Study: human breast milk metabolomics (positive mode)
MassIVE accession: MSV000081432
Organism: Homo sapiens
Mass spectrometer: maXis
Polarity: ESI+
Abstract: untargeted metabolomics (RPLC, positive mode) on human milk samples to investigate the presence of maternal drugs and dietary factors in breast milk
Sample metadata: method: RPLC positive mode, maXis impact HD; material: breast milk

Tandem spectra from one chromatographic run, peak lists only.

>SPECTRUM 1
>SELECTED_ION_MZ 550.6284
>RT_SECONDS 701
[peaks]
96.089:0.082
165.048:0.050
171.117:0.061
179.109:0.050
185.185:0.071
194.159:0.071
204.841:0.049
207.146:0.057
235.132:0.071
239.247:0.059
251.200:0.058
254.249:0.085
268.267:0.053
282.273:0.040
296.340:0.077
298.356:0.077
308.292:0.069
323.151:0.067
361.322:0.078
380.187:0.049
383.469:0.045
401.103:0.082
463.249:0.062
491.701:0.046
531.550:0.065
534.349:0.052
541.500:0.045
548.369:0.058
550.629:1.000

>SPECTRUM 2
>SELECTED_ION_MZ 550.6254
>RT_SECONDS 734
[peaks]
135.115:0.110
177.108:0.105
219.104:0.072
225.157:0.061
235.123:0.104
240.130:0.097
264.267:0.074
267.213:0.102
268.915:0.100
286.308:0.071
298.344:0.100
299.353:0.077
300.368:0.095
305.249:0.067
328.936:0.089
337.226:0.076
417.706:0.066
465.240:0.056
493.554:0.064
508.383:0.062
520.507:0.094
524.601:0.051
546.163:0.089
547.348:0.113
547.412:0.090
548.344:0.072
550.631:1.000

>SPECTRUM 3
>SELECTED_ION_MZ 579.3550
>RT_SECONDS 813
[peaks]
133.085:0.112
155.032:0.114
172.103:0.094
205.124:0.108
248.142:0.119
255.066:0.101
268.297:0.078
271.118:0.142
274.171:0.103
290.878:0.078
292.226:0.151
317.170:0.130
343.223:0.146
359.928:0.085
362.353:0.119
365.101:0.105
441.287:0.130
457.948:0.105
459.311:0.092
461.430:0.082
493.274:0.080
518.304:0.130
531.447:0.080
540.763:0.096
574.772:0.078
576.403:0.231
577.420:0.092
577.535:0.169
579.358:1.000

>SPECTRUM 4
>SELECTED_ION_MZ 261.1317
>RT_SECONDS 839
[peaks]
103.052:0.070
111.081:0.075
133.064:0.078
133.098:0.067
135.032:0.070
136.073:0.089
144.062:0.064
145.063:0.070
146.078:0.061
146.097:0.084
147.079:0.112
148.096:0.149
151.072:0.061
159.975:0.094
161.093:0.099
164.072:0.095
164.114:0.080
167.074:0.162
170.066:0.073
175.114:0.069
179.103:0.061
183.060:0.084
183.090:0.066
184.100:0.074
185.101:0.064
189.094:0.134
207.064:0.062
207.095:0.067
215.862:0.083
219.025:0.081
219.158:0.070
225.148:0.067
230.130:0.074
245.156:0.069
259.118:0.076
261.131:1.000

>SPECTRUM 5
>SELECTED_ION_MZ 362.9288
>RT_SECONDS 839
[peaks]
83.083:0.441
90.977:0.559
107.966:0.583
135.080:0.433
148.980:0.953
158.964:0.795
164.024:0.559
174.145:0.472
182.898:0.409
186.904:0.409
192.076:0.409
192.964:0.449
201.120:0.567
203.059:0.354
210.188:0.457
211.993:0.354
226.954:0.638
228.998:0.354
233.104:0.370
233.863:0.394
237.036:0.402
244.108:0.472
248.138:0.433
260.115:0.567
261.145:0.441
275.126:0.536
276.171:0.536
281.172:0.378
298.779:0.433
305.086:0.496
305.176:0.457
313.219:0.402
347.089:1.000
360.243:0.402
361.145:0.653
361.227:0.409

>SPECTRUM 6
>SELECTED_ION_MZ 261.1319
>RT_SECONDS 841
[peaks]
93.073:0.121
103.056:0.154
105.070:0.120
107.052:0.222
108.091:0.135
121.066:0.222
121.965:0.182
124.118:0.131
131.963:0.235
133.065:0.345
136.090:0.207
143.088:0.157
145.065:0.150
146.074:0.159
147.043:0.121
147.079:0.288
148.084:0.178
149.092:0.216
157.102:0.129
160.114:0.125
161.097:0.396
162.101:0.120
164.109:0.214
166.195:0.139
177.092:0.131
178.119:0.222
181.006:0.137
189.089:0.437
204.118:0.120
207.126:0.211
218.137:0.152
219.126:0.201
220.172:0.209
232.134:0.129
246.158:0.249
261.131:1.000
